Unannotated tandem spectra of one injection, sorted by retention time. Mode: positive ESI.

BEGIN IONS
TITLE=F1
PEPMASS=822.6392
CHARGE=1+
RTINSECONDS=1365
146.9815 12
184.0730 100
638.5835 19
639.5866 95
762.5760 5
763.5797 33
END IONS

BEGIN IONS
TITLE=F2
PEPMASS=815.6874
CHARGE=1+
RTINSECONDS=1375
184.0523 100
185.0415 27
186.0148 8
691.6590 5
796.6481 5
797.6556 31
END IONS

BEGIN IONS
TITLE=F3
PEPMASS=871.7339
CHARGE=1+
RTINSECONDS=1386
633.5356 9
686.8830 5
687.6214 6
688.5912 100
689.6392 8
812.6058 36
813.6482 21
852.8491 4
853.8452 7
854.8868 6
END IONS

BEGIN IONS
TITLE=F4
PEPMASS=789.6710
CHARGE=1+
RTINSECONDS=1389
184.0622 100
185.0251 17
770.6519 18
771.6635 9
END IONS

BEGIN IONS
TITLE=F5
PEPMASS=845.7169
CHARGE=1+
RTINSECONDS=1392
184.0710 25
521.8779 11
530.1880 23
531.0333 25
607.3215 19
630.8052 33
631.7631 15
753.8627 11
786.6091 16
815.7616 28
816.7592 25
827.7410 43
836.4296 100
837.2377 24
END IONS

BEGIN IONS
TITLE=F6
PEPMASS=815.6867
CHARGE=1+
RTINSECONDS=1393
184.0527 100
185.0493 26
186.0448 10
797.7392 35
END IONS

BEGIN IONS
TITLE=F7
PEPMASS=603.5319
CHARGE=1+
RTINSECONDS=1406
135.0758 8
236.2137 51
237.2175 11
247.2090 18
264.2222 13
265.2277 67
319.2213 8
321.2205 14
339.2704 33
529.5376 18
572.6742 11
584.5648 90
585.5597 59
603.5387 100
END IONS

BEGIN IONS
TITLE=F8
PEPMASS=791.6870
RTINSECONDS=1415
184.0388 100
185.0479 22
666.6174 78
667.6255 71
772.6813 5
773.6943 7
END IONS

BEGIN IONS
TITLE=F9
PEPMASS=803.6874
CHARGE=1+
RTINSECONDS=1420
184.0278 100
185.0174 18
784.7221 19
785.7039 10
END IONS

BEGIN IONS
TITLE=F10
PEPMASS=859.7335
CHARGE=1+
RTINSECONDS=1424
184.0728 100
385.2722 16
386.2767 16
475.3750 4
END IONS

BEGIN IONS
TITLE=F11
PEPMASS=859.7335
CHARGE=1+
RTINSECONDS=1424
184.0535 18
385.3173 21
386.2621 22
474.3833 100
475.3594 99
621.4074 19
676.5916 13
799.6539 11
800.5427 13
823.7261 27
824.7339 16
829.8561 29
841.0836 10
841.7376 73
END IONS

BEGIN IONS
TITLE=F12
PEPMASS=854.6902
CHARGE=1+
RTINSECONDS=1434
184.0087 100
185.0217 12
671.7073 4
794.6526 24
795.6725 39
END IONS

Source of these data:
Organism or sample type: Homo sapiens
Instrument: LTQ Velos ETD
Material: blood plasma
Clinical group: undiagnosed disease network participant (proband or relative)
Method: LC-MS/MS lipidomics positive mode
Study: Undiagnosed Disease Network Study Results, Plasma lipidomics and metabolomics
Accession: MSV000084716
